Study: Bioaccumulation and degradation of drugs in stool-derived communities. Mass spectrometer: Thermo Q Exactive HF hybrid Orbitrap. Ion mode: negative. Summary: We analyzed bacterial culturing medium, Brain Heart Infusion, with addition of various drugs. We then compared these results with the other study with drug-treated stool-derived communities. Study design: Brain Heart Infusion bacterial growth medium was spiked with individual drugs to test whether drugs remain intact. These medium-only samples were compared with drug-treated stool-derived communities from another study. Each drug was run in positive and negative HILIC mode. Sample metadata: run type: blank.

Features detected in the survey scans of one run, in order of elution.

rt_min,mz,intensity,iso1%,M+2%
2.18,385.031,2.1e4,-,-
2.19,230.882,1.0e5,-,-
2.19,339.838,9.0e4,-,-
2.19,232.879,5.3e4,-,-
2.19,210.969,4.2e4,-,-
2.19,159.066,3.0e4,-,-
2.19,419.033,2.8e4,-,-
2.19,325.862,1.2e5,-,-
2.19,174.864,8.5e4,-,-
2.19,160.833,8.3e4,-,-
2.19,104.953,5.8e4,-,-
2.19,279.857,4.2e4,-,-
2.19,179.902,3.8e4,-,-
2.19,377.842,3.8e4,-,-
2.19,322.775,3.3e4,-,-
2.19,169.873,3.1e4,-,-
2.19,184.007,2.7e4,-,-
2.19,78.958,2.6e4,-,-
2.19,112.040,2.3e4,-,-
2.19,178.883,2.1e4,-,-
2.20,240.855,2.5e5,-,-
2.20,185.865,1.7e5,-,-
2.20,375.845,7.3e4,-,-
2.20,130.874,5.7e4,-,-
2.20,313.838,5.4e4,-,-
2.20,320.778,4.9e4,-,-
2.20,242.852,4.3e4,-,-
2.20,123.901,3.3e4,-,-
2.20,124.885,3.0e4,-,-
2.20,228.124,2.6e4,-,-
2.21,316.833,1.3e5,-,-
2.21,165.074,1.2e5,-,-
2.21,163.897,8.6e4,-,-
2.21,333.838,8.6e4,-,-
2.21,222.850,7.6e4,-,-
2.21,321.903,4.9e4,-,-
2.21,130.113,4.3e4,-,-
2.21,261.893,1.4e5,-,-
2.21,220.853,1.1e5,-,-
2.21,121.943,9.3e4,-,-
2.21,232.854,7.7e4,-,-
2.21,168.875,6.2e4,-,-
2.21,218.801,5.4e4,-,-
2.21,161.416,5.0e4,-,-
2.21,162.256,4.4e4,-,-
2.22,172.842,2.0e5,-,-
2.22,125.872,1.8e5,-,-
2.22,155.865,1.5e5,-,-
2.22,134.894,1.1e5,-,-
2.22,223.839,9.8e4,-,-
2.22,282.985,8.9e4,-,-
2.22,222.842,7.3e4,-,-
2.22,239.852,6.9e4,-,-
2.22,224.839,5.4e4,-,-
2.22,110.024,4.4e4,-,-
2.23,153.868,2.4e5,-,-
2.23,209.833,2.3e5,-,-
2.23,96.921,2.2e5,-,-
2.23,119.946,2.2e5,-,-
2.23,70.945,2.2e5,-,-
2.23,174.839,2.1e5,-,-
2.23,215.868,2.0e5,-,-
2.23,130.995,1.9e5,-,-
2.23,223.029,1.8e5,-,-
2.23,225.026,1.8e5,-,-
2.23,203.799,1.7e5,-,-
2.23,152.883,1.7e5,-,-
2.23,199.752,1.6e5,-,-
2.23,72.942,1.5e5,-,-
2.23,217.865,1.2e5,-,-
2.23,301.863,1.1e5,-,-
2.23,183.834,1.0e5,-,-
2.23,63.955,9.5e4,-,-
2.23,168.857,9.4e4,-,-
2.23,64.454,9.4e4,-,-
2.23,172.941,9.0e4,-,-
2.23,210.842,8.7e4,-,-
2.23,211.874,8.2e4,-,-
2.23,164.876,7.3e4,-,-
2.23,246.914,7.3e4,-,-
2.23,220.845,6.2e4,-,-
2.23,227.023,6.1e4,-,-
2.23,288.712,5.9e4,-,-
2.23,174.886,5.4e4,-,-
2.23,191.013,4.7e4,-,-
2.23,197.028,3.8e4,-,-
2.23,64.954,3.7e4,-,-
2.23,111.019,2.5e5,-,-
2.23,110.898,2.4e5,-,-
2.23,260.816,2.3e5,-,-
2.23,221.903,2.2e5,-,-
2.23,299.866,2.1e5,-,-
2.23,150.886,1.7e5,-,-
2.23,164.796,1.3e5,-,-
2.23,154.928,1.2e5,-,-
2.23,299.919,1.2e5,-,-
2.23,199.855,1.1e5,-,-
2.23,220.797,1.0e5,-,-
2.23,223.900,9.7e4,-,-
2.23,132.946,9.1e4,-,-
2.23,63.956,9.0e4,-,-
2.23,168.832,9.0e4,-,-
2.23,280.988,7.3e4,-,-
2.23,275.824,7.2e4,-,-
2.23,285.000,7.2e4,-,-
2.23,177.913,6.9e4,-,-
2.23,160.270,6.2e4,-,-
2.23,273.827,5.7e4,-,-
2.23,163.424,5.1e4,-,-
2.23,306.773,5.0e4,-,-
2.23,80.974,4.4e4,-,-
2.24,265.851,2.2e5,-,-
2.24,297.869,2.1e5,-,-
2.24,213.879,2.0e5,-,-
2.24,267.848,1.6e5,-,-
2.24,263.890,1.1e5,-,-
2.24,170.944,1.0e5,-,-
2.24,201.124,7.5e4,-,-
2.24,215.877,7.3e4,-,-
2.24,119.907,6.4e4,-,-
2.24,184.876,4.9e4,-,-
2.25,207.051,6.6e4,-,-
2.25,103.039,4.6e4,-,-
2.25,185.865,2.1e5,-,-
2.25,143.864,2.1e5,-,-
2.25,320.778,6.0e4,-,-
2.25,321.904,5.1e4,-,-
2.25,321.018,4.7e4,-,-
2.25,68.013,3.4e4,-,-
2.26,124.040,1.5e5,-,-
2.26,130.957,1.2e5,-,-
2.26,230.882,1.1e5,-,-
2.26,375.845,9.4e4,-,-
2.26,142.981,8.5e4,-,-
2.26,378.810,6.2e4,-,-
2.26,183.848,4.8e4,-,-
2.26,363.028,2.8e4,-,-
2.27,104.953,7.6e4,-,-
2.27,216.877,4.7e4,-,-
2.27,232.879,4.1e4,-,-
2.27,175.001,4.0e4,-,-
2.27,307.003,3.8e4,-,-
2.27,337.030,3.6e4,-,-
2.28,197.963,1.5e5,-,-
2.28,339.009,3.3e4,-,-
2.28,271.021,3.2e4,-,-
2.28,157.069,3.0e4,-,-
2.28,170.987,2.4e4,-,-
2.28,89.004,2.3e4,-,-
2.28,273.017,5.5e4,-,-
2.28,255.026,5.1e4,-,-
2.28,289.012,4.9e4,-,-
2.28,61.978,3.9e4,-,-
2.28,287.033,3.9e4,-,-
2.28,236.999,3.7e4,-,-
2.28,297.020,3.5e4,-,-
2.28,126.019,3.2e4,-,-
2.28,315.011,3.1e4,-,-
2.28,231.867,2.9e4,-,-
2.28,248.922,2.8e4,-,-
2.28,146.987,2.5e4,-,-
2.28,343.021,2.5e4,-,-
2.28,447.028,2.2e4,-,-
2.28,118.992,2.1e4,-,-
2.29,344.016,2.3e5,22,27
2.29,333.987,1.6e5,-,-
2.29,266.073,1.6e5,-,-
2.29,207.107,1.3e5,-,-
2.29,422.032,1.3e5,-,-
2.29,335.984,9.8e4,-,-
2.29,507.132,9.5e4,-,-
2.29,229.937,8.8e4,-,-
2.29,344.089,7.9e4,-,-
2.29,353.038,7.8e4,-,-
2.29,173.003,7.8e4,-,-
2.29,268.070,6.3e4,-,-
2.29,252.994,5.9e4,-,-
2.29,223.020,5.7e4,-,-
2.29,159.007,5.5e4,-,-
2.29,412.003,5.4e4,-,-
2.29,305.023,5.2e4,-,-
2.29,257.005,4.9e4,-,-
2.29,334.060,4.4e4,-,-
2.29,549.957,4.0e4,-,-
2.29,188.941,4.0e4,-,-
2.29,238.978,3.8e4,-,-
2.29,371.035,3.5e4,-,-
2.29,438.006,3.3e4,-,-
2.29,61.997,3.1e4,-,-
2.29,365.024,2.9e4,-,-
2.29,119.024,2.8e4,-,-
2.29,128.062,2.8e4,-,-
2.29,351.009,2.8e4,-,-
2.29,125.005,2.8e4,-,-
2.29,221.004,2.6e4,-,-
2.29,157.011,2.6e4,-,-
2.29,369.036,2.5e4,-,-
2.29,217.029,2.2e4,-,-
2.30,292.076,1.8e5,-,-
2.30,282.047,1.1e5,-,-
2.30,175.981,5.4e4,-,-
2.30,304.102,5.3e4,-,-
2.30,360.063,5.0e4,-,-
2.30,283.004,3.9e4,-,-
2.30,223.908,3.3e4,-,-
2.30,293.176,2.8e4,-,-
2.30,115.003,2.2e4,-,-
2.30,68.996,2.2e4,-,-
2.30,226.978,1.0e5,-,-
2.30,194.988,6.1e4,-,-
2.30,226.995,5.2e4,-,-
2.30,313.032,4.5e4,-,-
2.30,208.973,4.2e4,-,-
2.30,165.019,3.4e4,-,-
2.30,233.936,3.1e4,-,-
2.30,157.025,3.1e4,-,-
2.30,219.008,2.8e4,-,-
2.30,347.034,2.3e4,-,-
2.31,248.960,6.5e4,-,-
2.31,171.066,2.8e4,-,-
2.31,303.027,2.8e4,-,-
2.31,129.936,2.7e4,-,-
2.31,232.878,2.4e4,-,-
2.31,205.009,2.4e4,-,-
2.31,159.845,2.3e4,-,-
2.31,397.030,2.0e4,-,-
2.32,91.019,8.9e4,-,-
2.32,61.996,4.6e4,-,-
2.32,118.930,4.5e4,-,-
2.32,153.030,2.9e4,-,-
2.32,142.995,2.7e4,-,-
2.32,123.019,2.4e4,-,-
2.32,196.947,2.2e4,-,-
2.32,162.876,1.3e5,-,-
2.32,164.927,4.5e4,-,-
2.32,377.842,3.3e4,-,-
2.32,127.869,3.2e4,-,-
2.32,286.911,3.2e4,-,-
2.32,235.908,2.7e4,-,-
2.32,96.921,2.6e4,-,-
2.32,231.995,2.1e4,-,-
2.34,102.956,2.1e5,-,-
2.34,279.857,1.0e5,-,-
2.34,265.877,7.3e4,-,-
2.34,319.827,7.0e4,-,-
2.34,318.830,4.3e4,-,-
2.34,393.849,3.9e4,-,-
2.34,164.035,3.6e4,-,-
2.34,190.932,3.1e4,-,-
2.34,322.775,2.6e4,-,-
2.34,189.863,2.4e4,-,-
2.34,281.025,5.1e4,-,-
2.34,173.092,3.0e4,-,-
2.34,236.863,2.4e4,-,-
2.34,313.838,2.3e4,-,-
2.35,160.880,1.6e5,-,-
2.35,162.878,1.4e5,-,-
2.35,239.066,1.1e5,-,-
2.35,249.095,9.9e4,-,-
2.35,160.834,7.9e4,-,-
2.35,160.849,5.6e4,-,-
2.35,309.892,4.9e4,-,-
2.35,221.842,4.8e4,-,-
2.35,134.914,4.2e4,-,-
2.35,190.858,4.0e4,-,-
2.35,267.874,2.6e4,-,-
2.35,189.905,2.4e4,-,-
2.36,191.855,2.3e5,-,-
2.36,327.859,1.2e5,-,-
2.36,91.019,8.8e4,-,-
2.36,179.902,4.6e4,-,-
2.36,316.833,4.3e4,-,-
2.36,368.781,3.9e4,-,-
2.36,176.825,3.8e4,-,-
2.36,388.766,3.1e4,-,-
2.36,315.027,3.0e4,-,-
2.36,160.061,2.8e4,-,-
2.36,162.852,2.7e4,-,-
2.36,139.872,2.3e4,-,-
2.36,231.871,2.2e4,-,-
2.36,96.969,2.3e5,-,-
2.36,168.836,2.1e5,-,-
2.36,172.830,1.7e5,-,-
2.36,220.988,1.3e5,-,-
2.36,320.778,4.6e4,-,-
2.36,160.835,4.2e4,-,-
2.36,155.874,3.5e4,-,-
2.36,323.867,3.2e4,-,-
2.36,143.034,3.2e4,-,-
2.36,159.878,3.2e4,-,-
2.36,189.810,3.0e4,-,-
2.36,173.081,2.9e4,-,-
2.36,181.899,2.8e4,-,-
2.36,383.878,2.8e4,-,-
2.36,242.852,2.7e4,-,-
2.36,145.862,2.5e4,-,-
2.36,283.893,2.5e4,-,-
2.36,280.856,2.4e4,-,-
2.36,122.893,2.2e4,-,-
2.37,214.880,1.9e5,-,-
2.37,160.805,1.4e5,-,-
2.37,162.801,1.3e5,-,-
2.37,92.919,1.3e5,-,-
2.37,176.997,9.1e4,-,-
2.37,138.859,5.3e4,-,-
2.37,199.886,4.9e4,-,-
2.37,366.784,4.3e4,-,-
2.37,164.798,4.2e4,-,-
2.37,187.813,4.2e4,-,-
2.37,281.854,3.9e4,-,-
2.37,197.852,3.6e4,-,-
2.37,232.878,3.1e4,-,-
2.37,171.871,2.8e4,-,-
2.37,414.769,2.5e4,-,-
2.37,339.009,2.5e4,-,-
2.37,127.039,2.3e4,-,-
2.38,140.985,1.4e5,-,-
2.38,262.854,1.1e5,-,-
2.38,160.877,8.4e4,-,-
2.38,252.994,7.6e4,-,-
2.38,112.998,6.9e4,-,-
2.38,276.018,6.6e4,-,-
2.38,216.877,6.1e4,-,-
2.38,153.899,4.6e4,-,-
2.38,124.885,4.2e4,-,-
2.38,257.006,4.1e4,-,-
2.38,222.983,2.7e4,-,-
2.38,379.782,2.5e4,-,-
2.38,331.807,2.3e4,-,-
2.38,289.937,2.2e4,-,-
2.38,138.906,1.8e5,-,-
2.38,174.956,1.7e5,-,-
2.38,240.104,7.5e4,-,-
2.38,331.932,3.7e4,-,-
2.38,158.045,2.6e4,-,-
2.38,112.014,2.5e4,-,-
2.38,82.971,2.3e4,-,-
2.39,196.894,1.0e5,-,-
2.39,186.865,5.1e4,-,-
2.39,389.810,4.8e4,-,-
2.39,264.851,4.7e4,-,-
2.39,277.184,3.9e4,-,-
2.39,136.040,3.1e4,-,-
2.39,188.984,2.9e4,-,-
2.39,286.996,2.8e4,-,-
2.39,375.816,2.8e4,-,-
2.40,207.918,1.5e5,-,-
2.40,90.987,9.3e4,-,-
2.40,278.930,5.7e4,-,-
2.40,178.883,3.6e4,-,-
2.40,242.900,2.9e4,-,-
2.40,204.993,2.7e4,-,-
2.40,243.880,2.7e4,-,-
2.40,467.787,2.6e4,-,-
2.40,170.045,2.5e4,-,-
2.40,462.805,2.3e4,-,-
2.40,297.020,2.3e4,-,-
2.40,74.024,2.2e4,-,-
2.41,376.813,2.4e5,20,41
2.41,330.807,1.4e5,-,-
2.41,398.794,7.4e4,-,-
2.41,233.970,4.8e4,-,-
2.41,332.804,4.5e4,-,-
2.41,310.902,3.9e4,-,-
2.41,234.921,3.6e4,-,-
2.41,228.124,3.0e4,-,-
2.41,68.984,2.8e4,-,-
2.41,457.798,2.8e4,-,-
2.41,418.814,1.2e5,-,-
2.41,486.766,9.7e4,-,-
2.41,145.941,9.6e4,-,-
2.41,367.863,9.0e4,-,-
2.41,358.846,8.8e4,-,-
2.41,320.886,7.1e4,-,-
2.41,307.856,5.6e4,-,-
2.41,163.928,5.5e4,-,-
2.41,408.785,4.3e4,-,-
2.41,387.870,3.9e4,-,-
2.41,518.738,3.7e4,-,-
2.41,454.829,3.4e4,-,-
2.41,374.817,3.4e4,-,-
2.41,290.885,3.3e4,-,-
2.41,296.941,3.0e4,-,-
2.41,399.835,2.8e4,-,-
2.41,189.040,2.8e4,-,-
2.41,183.913,2.8e4,-,-
2.41,488.807,2.8e4,-,-
2.41,319.039,2.7e4,-,-
2.41,171.066,2.5e4,-,-
2.41,152.904,2.3e4,-,-
2.41,348.818,2.0e4,-,-
2.42,144.943,1.7e5,-,-
2.42,384.846,1.5e5,-,-
2.42,232.925,1.4e5,-,-
2.42,197.889,1.2e5,-,-
2.42,385.845,1.1e5,-,-
2.42,87.924,9.6e4,-,-
2.42,326.830,8.8e4,-,-
2.42,340.870,7.1e4,-,-
2.42,159.029,6.2e4,-,-
